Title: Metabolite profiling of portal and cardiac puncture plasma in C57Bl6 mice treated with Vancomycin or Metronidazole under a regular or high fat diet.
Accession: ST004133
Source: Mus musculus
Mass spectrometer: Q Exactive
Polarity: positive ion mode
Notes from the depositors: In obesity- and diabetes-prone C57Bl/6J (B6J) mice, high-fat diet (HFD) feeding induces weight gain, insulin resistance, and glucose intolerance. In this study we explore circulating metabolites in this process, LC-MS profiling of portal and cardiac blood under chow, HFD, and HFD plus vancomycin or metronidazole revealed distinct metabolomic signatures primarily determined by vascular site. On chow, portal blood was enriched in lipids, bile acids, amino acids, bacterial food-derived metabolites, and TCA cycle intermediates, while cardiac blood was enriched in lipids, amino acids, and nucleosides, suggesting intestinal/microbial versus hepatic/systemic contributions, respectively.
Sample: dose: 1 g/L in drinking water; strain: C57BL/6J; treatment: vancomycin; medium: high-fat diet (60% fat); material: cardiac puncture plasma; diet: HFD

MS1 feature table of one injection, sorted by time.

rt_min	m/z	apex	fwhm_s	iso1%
5.05	83.060	8.8e5	28	-
5.05	291.068	4.6e5	5	-
5.05	630.545	3.7e5	5	-
5.05	248.111	2.7e5	3	-
5.06	551.392	2.7e5	3	61
5.06	219.025	3.0e5	3	-
5.07	372.033	3.2e5	2	-
5.08	110.019	1.4e6	5	-
5.08	269.099	3.5e5	5	-
5.08	263.072	3.4e5	3	-
5.08	100.075	2.3e5	67	-
5.08	196.125	1.7e5	55	-
5.08	81.025	8.6e5	3	-
5.08	601.515	7.4e5	3	42
5.08	391.099	4.6e5	3	-
5.08	522.371	2.6e5	5	-
5.08	474.324	2.2e5	5	-
5.08	181.052	2.0e5	2	-
5.08	262.163	1.9e5	4	-
5.08	168.122	1.9e5	17	-
5.08	603.531	2.2e6	3	45
5.08	136.061	1.0e6	5	-
5.08	112.017	4.5e5	1	-
5.08	466.172	2.1e5	3	-
5.09	152.056	2.8e5	5	-
5.09	151.096	8.1e5	72	-
5.09	307.024	4.2e5	6	-
5.09	270.107	3.1e5	3	-
5.09	79.031	2.2e5	5	-
5.10	141.958	1.8e6	4	-
5.10	74.096	1.7e6	5	-
5.10	178.945	6.7e5	16	-
5.10	209.942	4.6e5	12	-
5.11	575.499	1.1e6	3	45
5.11	202.052	2.1e5	4	-
5.11	302.068	1.9e5	3	-
5.12	80.020	2.3e6	6	-
5.12	577.515	3.5e5	3	35
5.12	172.096	2.7e5	7	-
5.12	240.151	1.9e5	22	-
5.12	81.025	6.6e5	1	-
5.12	143.958	2.5e5	31	-
5.12	631.444	2.7e5	6	78
5.14	190.106	4.1e5	7	-
5.14	85.039	2.5e5	22	-
5.14	328.230	3.9e5	6	-
5.15	226.127	3.8e5	7	-
5.15	602.425	3.5e5	5	66
5.15	416.282	2.3e5	4	-
5.15	711.498	1.9e5	7	76
5.16	342.137	3.1e5	1	-
5.16	219.971	1.1e6	16	4
5.16	183.988	3.0e5	3	-
5.16	205.927	2.9e5	28	-
5.16	573.906	2.7e5	7	59
5.16	196.955	2.4e5	9	-
5.16	110.521	2.0e5	6	-
5.16	239.147	1.4e6	25	-
5.16	256.174	6.6e5	21	11
5.16	203.929	4.9e5	17	-
5.16	240.179	3.6e5	66	10
5.16	284.204	3.2e5	24	-
5.16	246.953	2.4e5	17	-
5.17	74.096	1.9e6	2	-
5.17	110.019	2.0e6	2	-
5.18	300.199	2.4e6	8	15
5.18	74.096	2.0e6	5	-
5.18	283.173	1.1e6	8	-
5.18	98.511	9.4e5	15	-
5.18	130.060	4.8e5	26	-
5.18	183.988	2.7e5	2	-
5.18	298.112	7.1e5	6	16
5.18	166.071	3.2e5	5	-
5.18	682.477	2.3e5	4	34
5.18	89.506	1.9e5	6	-
5.20	159.030	3.0e5	3	-
5.20	184.057	2.0e5	6	-
5.20	305.155	1.9e5	6	-
5.20	544.384	2.8e5	7	80
5.21	81.025	4.1e5	1	-
5.21	573.404	3.9e5	6	-
5.21	653.959	2.4e5	6	42
5.21	235.091	3.7e5	7	-
5.21	114.091	2.3e5	69	-
5.22	257.072	2.0e6	7	9
5.22	280.148	1.6e6	7	11
5.22	103.050	4.6e5	8	-
5.22	217.103	2.2e5	20	-
5.23	130.158	9.9e5	16	-
5.23	653.458	2.9e5	8	-
5.23	505.386	2.0e5	3	65
5.25	110.521	1.7e5	6	-
5.25	624.437	3.4e5	8	62
5.26	238.092	3.0e5	5	-
5.26	131.929	2.8e5	14	-
5.26	74.096	2.3e6	7	-
5.28	183.988	3.1e5	8	-
5.29	515.363	1.7e5	8	-
5.30	130.158	9.8e5	5	-
5.30	257.111	3.3e5	5	17
5.30	118.086	1.8e5	4	-
5.30	342.137	1.8e5	1	-
5.31	595.417	2.7e5	9	68
5.33	550.625	1.2e6	4	41
5.34	110.019	2.1e6	4	-
5.34	81.025	2.9e5	2	-
5.35	522.594	2.9e5	3	39
5.35	704.491	1.8e5	8	-
5.35	233.061	2.2e5	6	-
5.36	675.470	2.7e5	6	70
5.37	566.396	2.1e5	8	-
5.37	173.077	2.7e5	17	-
5.38	527.400	2.3e5	3	64
5.39	190.049	6.0e5	3	13
5.40	284.097	2.8e5	5	-
5.40	81.025	2.3e5	3	-
5.41	74.096	2.4e6	4	-
5.41	144.981	1.7e6	9	-
5.41	110.019	1.6e6	3	-
5.41	130.158	1.0e6	5	-
5.41	244.955	3.6e5	30	-
5.41	646.450	2.6e5	7	76
5.41	337.271	2.5e5	3	26
5.42	98.511	7.8e5	9	-
5.43	183.112	8.1e5	4	-
5.43	120.011	2.4e5	5	-
5.44	219.009	2.9e5	5	-
5.44	158.026	1.2e6	33	-
5.47	708.141	2.1e6	3	34
5.47	110.019	2.0e6	4	-
5.47	80.020	7.0e5	17	-
5.47	204.085	1.8e6	13	11
5.47	222.096	1.8e6	5	11
5.47	181.052	8.9e5	5	7
5.47	83.060	8.4e5	25	-
5.47	155.053	4.0e5	4	-
5.47	131.533	3.6e5	36	-
5.47	226.109	3.3e5	5	12
5.47	138.054	2.9e5	10	-
5.47	617.429	2.5e5	8	-
5.47	133.071	1.8e5	4	-
5.48	214.084	2.9e5	2	-
5.48	312.128	2.9e5	3	8
5.48	697.483	1.8e5	9	42
5.48	226.081	1.6e6	4	9
5.48	244.077	1.5e6	13	-
5.48	112.050	2.7e5	4	-
5.49	140.106	2.4e5	11	-
5.49	774.536	1.2e6	3	47
5.49	205.067	9.6e5	9	7
5.50	290.083	1.8e5	5	-
5.51	325.355	3.4e5	4	-
5.51	524.371	2.0e5	4	59
5.52	668.463	2.1e5	7	-
5.52	762.535	2.0e5	3	51
5.53	549.413	2.3e5	3	-
5.53	83.168	1.8e5	3	-
5.54	344.225	1.8e6	6	14
5.54	790.531	1.2e6	3	51
5.54	792.546	1.6e6	3	46
5.55	724.521	2.9e6	3	46
5.55	283.009	2.6e5	7	-
5.55	387.355	2.0e5	4	30
5.56	360.336	1.0e6	4	30
5.56	136.061	3.8e5	4	-
5.56	428.246	3.2e5	9	25
5.56	327.199	2.4e5	6	19
5.56	216.084	7.5e5	75	-
5.56	186.075	5.0e5	12	11
5.57	766.530	2.6e6	4	49
5.57	385.086	2.5e6	4	18
5.57	267.153	1.2e6	6	-
5.57	782.598	1.2e6	4	51
5.57	388.391	4.9e5	3	32
5.57	85.393	1.8e5	3	-
5.58	754.567	2.9e6	4	46
5.58	750.536	2.5e6	4	48
5.58	780.580	9.9e5	6	46
5.58	84.945	1.9e5	3	-
5.58	784.608	1.8e5	6	-
5.59	762.499	1.7e5	4	59
5.60	341.096	1.8e5	4	-
5.60	740.516	2.5e6	3	47
5.60	728.552	7.9e5	3	51
5.60	126.054	2.0e5	37	-
5.60	738.500	1.9e5	3	38
5.60	110.521	1.9e5	3	-
5.60	719.496	1.9e5	6	-
5.60	539.381	1.7e5	5	-
5.61	474.203	2.2e5	3	26
5.61	726.537	7.0e5	3	51
5.61	332.307	2.9e5	6	24
5.61	342.370	1.8e5	3	30
5.61	81.017	2.7e6	5	-
5.62	700.521	7.5e5	3	42
5.63	745.491	2.3e5	3	54
5.63	276.068	8.5e5	4	-
5.63	173.091	3.1e5	5	-
5.64	742.532	2.2e6	3	48
5.64	307.163	1.8e5	3	-
